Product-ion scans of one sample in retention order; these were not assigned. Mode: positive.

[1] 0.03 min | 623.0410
540.006  1.00;
477.992  0.35;
558.020  0.30;
475.995  0.23;
393.971  0.19;
455.988  0.15;
415.974  0.13;
541.009  0.12;
413.977  0.11;
351.960  0.08;
331.955  0.07;
353.958  0.06;
395.967  0.06;
478.985  0.05

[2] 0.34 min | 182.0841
91.054  1.00;
95.050  0.31;
107.049  0.25;
119.049  0.16;
77.039  0.14;
65.039  0.11;
105.044  0.07;
136.076  0.07;
92.058  0.06;
96.046  0.05;
123.044  0.05

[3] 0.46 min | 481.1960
463.177  1.00;
421.165  0.62;
261.094  0.29;
464.177  0.24;
301.131  0.23

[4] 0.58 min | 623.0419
540.007  1.00;
477.991  0.38;
558.018  0.33;
475.994  0.25;
393.972  0.21;
455.986  0.17;
541.007  0.16;
415.973  0.16;
413.977  0.14;
331.951  0.09;
351.956  0.08;
457.983  0.06;
289.944  0.06;
559.024  0.05

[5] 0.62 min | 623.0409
623.033  1.00;
540.006  0.73;
477.991  0.22;
558.016  0.21;
475.995  0.12;
393.972  0.12;
455.988  0.12;
541.010  0.08;
413.977  0.08;
415.976  0.07;
457.985  0.05;
331.955  0.05

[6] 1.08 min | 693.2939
644.008  1.00;
693.284  0.32;
622.035  0.18;
203.092  0.12;
143.073  0.11;
291.133  0.10;
645.012  0.10;
147.078  0.09;
127.039  0.08;
204.097  0.07;
547.233  0.07;
602.018  0.07;
175.036  0.07;
159.092  0.07

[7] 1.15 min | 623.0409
623.033  1.00;
540.007  0.80;
477.989  0.32;
558.015  0.29;
475.994  0.16;
455.989  0.14;
393.970  0.12;
415.971  0.11;
541.010  0.09;
413.977  0.08;
559.023  0.06;
478.994  0.06;
331.953  0.05;
351.957  0.04

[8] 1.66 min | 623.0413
623.033  1.00;
540.007  0.89;
558.016  0.30;
477.991  0.29;
475.996  0.20;
393.972  0.19;
455.987  0.16;
541.009  0.13;
415.973  0.12;
413.974  0.11;
331.954  0.10;
351.964  0.06;
289.943  0.06;
290.928  0.06

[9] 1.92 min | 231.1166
143.074  1.00;
158.097  0.67;
168.081  0.40;
130.066  0.36;
156.081  0.21;
157.086  0.16;
144.080  0.14;
84.959  0.11;
142.067  0.10;
158.930  0.10;
117.061  0.09;
115.056  0.08;
154.068  0.08;
118.059  0.08

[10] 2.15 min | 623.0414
540.006  1.00;
477.989  0.32;
558.016  0.32;
393.971  0.18;
475.996  0.15;
415.972  0.15;
455.989  0.14;
541.011  0.12;
413.976  0.09;
351.962  0.07;
331.953  0.06;
478.982  0.06;
457.983  0.05;
559.021  0.05

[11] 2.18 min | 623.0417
540.006  1.00;
623.032  0.92;
477.992  0.37;
558.015  0.29;
393.970  0.21;
475.992  0.16;
455.988  0.13;
415.977  0.13;
331.953  0.12;
413.977  0.12;
541.006  0.07;
457.982  0.06;
351.956  0.06;
353.959  0.05

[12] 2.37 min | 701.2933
644.008  1.00;
442.115  0.37;
491.128  0.33;
414.166  0.30;
443.021  0.30;
658.900  0.30;
238.094  0.29;
683.280  0.29

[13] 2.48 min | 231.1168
143.072  1.00;
158.097  0.91;
168.080  0.43;
130.065  0.24;
167.074  0.21;
156.082  0.15;
154.065  0.14;
117.058  0.12;
146.058  0.10;
157.088  0.09;
118.064  0.07;
144.079  0.07;
115.055  0.06;
169.085  0.06

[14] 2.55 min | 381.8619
110.072  1.00;
156.078  0.73;
120.081  0.42;
60.045  0.21;
117.066  0.21;
70.065  0.14;
221.132  0.14;
255.145  0.13;
113.072  0.12;
212.068  0.11;
287.147  0.11;
143.081  0.10;
112.086  0.09;
262.149  0.09

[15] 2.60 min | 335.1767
202.098  1.00;
204.114  0.57;
150.067  0.55;
220.109  0.49;
265.128  0.43;
162.066  0.21;
247.121  0.19;
70.064  0.16;
146.097  0.14;
203.100  0.10;
221.108  0.08;
151.069  0.07;
98.095  0.07;
129.098  0.07

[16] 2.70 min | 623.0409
540.006  1.00;
477.990  0.37;
558.018  0.27;
455.988  0.17;
475.992  0.15;
393.970  0.14;
415.972  0.08;
541.011  0.07;
457.983  0.07;
331.954  0.06;
413.977  0.06;
351.961  0.06;
559.019  0.05

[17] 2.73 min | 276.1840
124.087  1.00;
92.050  0.56;
108.044  0.55;
156.086  0.13;
186.034  0.13;
156.013  0.12;
130.066  0.11;
204.044  0.11;
110.071  0.11;
95.060  0.10;
93.055  0.09;
184.075  0.09;
125.087  0.08;
213.113  0.08

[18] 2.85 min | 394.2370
120.079  1.00;
136.078  0.86;
116.068  0.47;
110.073  0.47;
185.161  0.42;
84.087  0.40;
250.122  0.40;
72.080  0.38;
182.079  0.33;
173.059  0.33;
170.059  0.31;
127.083  0.31;
219.082  0.29;
86.097  0.29

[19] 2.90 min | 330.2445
72.081  1.00;
86.097  0.36;
171.149  0.27;
173.130  0.11;
84.080  0.11;
128.107  0.10;
174.147  0.07;
255.093  0.06;
131.074  0.06;
117.072  0.06;
251.009  0.06;
199.144  0.05;
70.064  0.05;
114.096  0.05

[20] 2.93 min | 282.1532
178.078  1.00;
191.086  0.99;
179.082  0.27;
192.090  0.23;
204.092  0.23;
228.094  0.15;
219.116  0.15;
190.079  0.12;
231.080  0.12;
120.080  0.11;
91.054  0.11;
232.085  0.11;
203.083  0.09;
86.097  0.09

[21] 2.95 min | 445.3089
86.097  1.00;
185.165  0.66;
213.159  0.26;
215.140  0.19;
84.080  0.17;
110.071  0.16;
72.082  0.16;
229.157  0.13;
180.102  0.10;
245.130  0.10;
226.119  0.09;
210.093  0.09;
233.149  0.09;
116.070  0.08

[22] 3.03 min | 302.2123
86.097  1.00;
110.071  0.60;
143.118  0.29;
83.061  0.20;
213.043  0.18;
231.054  0.15;
87.099  0.09;
107.087  0.09;
195.031  0.09;
239.169  0.09;
93.045  0.09;
234.189  0.09;
188.076  0.08;
195.088  0.08

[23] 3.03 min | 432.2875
89.059  1.00;
84.082  0.90;
159.077  0.63;
136.077  0.59;
130.087  0.49;
86.096  0.46;
110.074  0.45;
120.079  0.45;
133.085  0.44;
116.070  0.35;
284.082  0.34;
101.070  0.33;
215.137  0.32;
362.196  0.32

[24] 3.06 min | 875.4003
614.279  1.00;
875.390  0.21;
615.282  0.21;
251.124  0.15;
616.283  0.11;
262.117  0.08;
596.253  0.07;
359.168  0.06;
441.321  0.06;
858.384  0.06;
644.001  0.05;
372.154  0.04;
517.221  0.04;
655.192  0.04

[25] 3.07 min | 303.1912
110.072  1.00;
239.170  0.57;
248.175  0.43;
257.180  0.35;
120.083  0.20;
143.119  0.13;
226.169  0.13;
271.181  0.12;
234.188  0.11;
180.100  0.10;
86.096  0.10;
136.089  0.09;
129.105  0.08;
243.185  0.08

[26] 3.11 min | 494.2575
188.071  1.00;
159.113  0.96;
205.097  0.56;
187.109  0.38;
306.147  0.30;
130.065  0.25;
146.059  0.19;
132.082  0.17;
206.101  0.17;
136.077  0.16;
72.081  0.15;
189.077  0.14;
70.065  0.13;
338.170  0.12

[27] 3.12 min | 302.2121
86.096  1.00;
143.118  0.33;
110.073  0.23;
87.102  0.10;
199.121  0.09;
136.082  0.09;
84.081  0.08;
150.130  0.08;
237.084  0.07;
70.065  0.06;
180.102  0.06;
112.044  0.06;
228.100  0.06;
150.102  0.05

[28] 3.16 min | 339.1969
196.097  1.00;
136.076  0.47;
197.079  0.32;
134.099  0.23;
229.158  0.22;
84.082  0.21;
70.066  0.19;
110.072  0.19;
164.071  0.17;
176.082  0.17;
120.079  0.15;
151.075  0.14;
197.101  0.14;
194.092  0.14

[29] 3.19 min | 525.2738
525.269  1.00;
412.183  0.45;
349.152  0.16;
377.144  0.10;
306.143  0.09;
413.188  0.08;
84.081  0.08;
466.222  0.07;
223.105  0.07;
462.234  0.06;
334.142  0.05;
86.096  0.05;
523.312  0.05;
136.077  0.05

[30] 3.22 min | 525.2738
525.282  1.00;
412.182  0.39;
203.101  0.15;
180.101  0.14;
120.082  0.11;
349.153  0.10;
185.164  0.08;
229.152  0.08;
84.082  0.07;
136.076  0.07;
266.116  0.07;
164.071  0.06;
335.129  0.06;
86.098  0.06

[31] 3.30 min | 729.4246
412.219  1.00;
525.304  1.00;
216.098  0.95;
430.226  0.55;
187.108  0.50;
543.314  0.43;
329.181  0.33;
526.305  0.32;
515.313  0.32;
413.221  0.24;
300.192  0.21;
394.207  0.20;
497.302  0.20;
330.183  0.16

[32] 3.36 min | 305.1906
180.103  1.00;
136.076  0.42;
164.070  0.37;
138.092  0.37;
121.089  0.29;
110.070  0.22;
120.084  0.17;
108.081  0.12;
123.067  0.08;
181.108  0.08;
140.071  0.07;
98.977  0.06;
124.075  0.06;
122.061  0.06

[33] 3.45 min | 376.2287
120.082  1.00;
180.105  0.31;
70.065  0.25;
72.080  0.16;
217.136  0.12;
172.117  0.12;
229.152  0.08;
254.076  0.08;
279.173  0.07;
86.095  0.07;
235.114  0.07;
263.136  0.06;
83.086  0.06;
132.102  0.06

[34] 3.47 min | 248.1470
215.086  1.00;
216.093  0.46;
153.068  0.12;
203.088  0.10;
115.056  0.09;
191.090  0.08;
202.082  0.07;
229.098  0.07;
231.116  0.07;
204.095  0.06;
217.091  0.05;
228.099  0.05;
118.063  0.05

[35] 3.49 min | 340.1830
180.103  1.00;
164.070  0.64;
126.092  0.48;
214.107  0.43;
120.082  0.33;
84.083  0.33;
150.094  0.33;
165.077  0.32;
337.673  0.24;
168.100  0.23;
170.055  0.23;
198.074  0.23;
127.086  0.22;
224.093  0.21

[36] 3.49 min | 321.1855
196.098  1.00;
136.076  0.63;
164.071  0.44;
180.103  0.34;
150.091  0.26;
178.087  0.16;
83.086  0.15;
132.080  0.13;
197.102  0.12;
108.081  0.09;
120.082  0.09;
126.094  0.09;
84.960  0.07;
148.045  0.07

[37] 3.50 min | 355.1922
196.098  1.00;
86.096  0.20;
197.099  0.14;
180.101  0.12;
136.075  0.12;
83.085  0.10;
198.073  0.09;
120.080  0.09;
150.037  0.08;
138.056  0.07;
126.091  0.07;
84.082  0.05;
110.070  0.05;
180.062  0.05

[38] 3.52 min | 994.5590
768.377  1.00;
994.545  0.51;
769.378  0.31;
770.377  0.08;
671.328  0.06

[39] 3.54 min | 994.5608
768.378  1.00;
994.548  0.47;
769.378  0.39;
770.384  0.13;
671.333  0.05

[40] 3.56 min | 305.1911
180.102  1.00;
120.080  0.22;
121.089  0.20;
138.090  0.13;
181.105  0.10;
83.086  0.07;
110.097  0.06;
122.094  0.04;
136.112  0.04

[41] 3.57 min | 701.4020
180.104  1.00;
182.081  0.68;
262.121  0.55;
659.251  0.53;
260.085  0.52;
503.171  0.49;
502.164  0.45;
120.081  0.43;
234.123  0.40;
136.074  0.34;
129.107  0.30;
130.068  0.27;
525.223  0.27;
113.061  0.27

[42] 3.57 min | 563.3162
180.103  1.00;
181.102  0.22;
140.081  0.17;
191.117  0.08;
82.065  0.07;
271.119  0.07;
544.333  0.06;
390.142  0.06;
563.311  0.06;
488.252  0.06;
547.305  0.06;
264.096  0.05;
259.123  0.05;
116.070  0.05

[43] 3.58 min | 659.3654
229.155  1.00;
333.141  0.36;
228.097  0.25;
493.291  0.18;
246.108  0.16;
493.796  0.12;
305.146  0.11;
315.133  0.11;
376.224  0.10;
537.299  0.10;
180.103  0.08;
494.292  0.08;
175.072  0.07;
230.158  0.06

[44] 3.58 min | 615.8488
229.155  1.00;
493.287  0.40;
159.076  0.23;
493.794  0.21;
536.801  0.16;
246.110  0.14;
180.103  0.14;
376.223  0.13;
494.290  0.11;
537.309  0.10;
527.795  0.10;
230.162  0.10;
528.299  0.10;
131.081  0.09

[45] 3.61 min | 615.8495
229.156  1.00;
493.292  0.51;
493.790  0.37;
230.157  0.20;
180.104  0.16;
494.296  0.14;
613.284  0.14;
536.803  0.11;
613.342  0.11;
246.112  0.10;
376.225  0.10;
511.294  0.10;
131.081  0.09;
607.290  0.09

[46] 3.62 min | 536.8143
180.102  1.00;
305.187  0.16;
116.071  0.10;
181.104  0.07;
492.262  0.07;
333.185  0.06;
527.776  0.06;
126.089  0.06;
381.156  0.05;
415.136  0.05;
132.101  0.05;
534.263  0.05;
191.106  0.05;
290.095  0.05

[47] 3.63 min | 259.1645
110.071  1.00;
162.103  0.68;
225.135  0.35;
83.086  0.28;
70.066  0.28;
108.081  0.23;
126.091  0.23;
180.112  0.22;
150.092  0.15;
168.102  0.12;
111.074  0.11;
116.072  0.09;
163.108  0.09;
208.111  0.07

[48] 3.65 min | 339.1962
164.071  1.00;
136.076  0.88;
165.074  0.14;
124.076  0.11;
182.083  0.10;
122.060  0.09;
152.071  0.04

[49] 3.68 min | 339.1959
164.071  1.00;
136.076  0.72;
165.074  0.10;
182.081  0.09;
137.080  0.08

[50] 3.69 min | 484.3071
180.103  1.00;
484.300  0.42;
438.293  0.25;
110.072  0.24;
156.077  0.19;
86.098  0.12;
197.128  0.09;
243.132  0.08;
439.298  0.08;
101.070  0.08;
343.170  0.08;
181.108  0.07;
305.181  0.07;
130.067  0.07

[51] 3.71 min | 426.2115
180.102  1.00;
181.104  0.16;
126.091  0.12;
301.115  0.10;
424.266  0.06;
130.081  0.05;
282.120  0.05;
164.073  0.05;
286.155  0.04

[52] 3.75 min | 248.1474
215.090  1.00;
216.096  0.52;
191.090  0.12;
153.072  0.11;
203.090  0.09;
202.081  0.08;
115.056  0.08;
217.102  0.08;
231.122  0.08;
91.056  0.06;
228.096  0.05;
229.104  0.05;
105.074  0.04

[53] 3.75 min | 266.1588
215.089  1.00;
216.096  0.69;
191.087  0.16;
229.104  0.11;
231.120  0.10;
202.083  0.10;
217.098  0.09;
203.088  0.09;
115.056  0.08;
153.073  0.06;
228.095  0.04

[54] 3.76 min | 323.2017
108.082  1.00;
180.104  0.42;
168.105  0.21;
245.169  0.13;
124.078  0.11;
109.086  0.10;
120.083  0.09;
162.095  0.08;
136.076  0.06;
164.070  0.06;
166.086  0.06;
118.070  0.05;
95.089  0.05;
275.076  0.05

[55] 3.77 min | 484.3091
484.306  1.00;
438.299  0.37;
110.072  0.30;
156.077  0.28;
180.104  0.23;
482.284  0.09;
120.080  0.07;
466.294  0.07;
439.302  0.06;
111.073  0.05;
126.093  0.05;
119.086  0.04;
112.091  0.04;
136.076  0.04

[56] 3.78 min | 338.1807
164.072  1.00;
136.077  0.91;
165.075  0.13;
137.080  0.08;
122.062  0.07;
182.084  0.06;
126.092  0.05;
83.086  0.05

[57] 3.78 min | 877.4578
583.312  1.00;
649.304  0.62;
355.160  0.61;
226.120  0.23;
584.315  0.21;
877.446  0.16;
650.302  0.14;
356.169  0.13;
358.214  0.11;
585.324  0.11;
229.159  0.11;
305.185  0.10;
521.263  0.10;
340.195  0.09

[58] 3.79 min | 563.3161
180.103  1.00;
361.176  0.21;
519.319  0.15;
262.111  0.14;
126.093  0.11;
181.105  0.10;
418.196  0.10;
420.212  0.09;
250.111  0.09;
166.084  0.08;
503.283  0.08;
233.165  0.07;
561.341  0.07;
239.139  0.07

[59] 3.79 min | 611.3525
611.345  1.00;
470.266  0.97;
345.182  0.74;
486.259  0.58;
471.267  0.27;
487.264  0.21;
180.103  0.20;
346.183  0.16;
344.172  0.15;
609.328  0.14;
343.165  0.13;
488.267  0.06;
466.238  0.05;
484.241  0.05

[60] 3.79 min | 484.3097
484.303  1.00;
110.071  0.37;
438.295  0.36;
156.077  0.28;
439.294  0.14;
180.102  0.13;
420.290  0.07;
181.108  0.05;
466.290  0.05;
157.081  0.04;
440.303  0.04;
467.298  0.04;
83.060  0.04;
109.100  0.04

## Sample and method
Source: Homo sapiens
Acquired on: maXis
Preparation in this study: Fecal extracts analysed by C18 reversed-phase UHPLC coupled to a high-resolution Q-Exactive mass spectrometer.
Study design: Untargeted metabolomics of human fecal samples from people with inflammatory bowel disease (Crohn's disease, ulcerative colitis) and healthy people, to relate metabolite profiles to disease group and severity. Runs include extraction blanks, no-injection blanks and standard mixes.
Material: feces
Clinical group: Crohn's disease
Study: IBD Severity Part 2 Human Samples
Keywords: Human, IBD, Fecal, Serum
Accession: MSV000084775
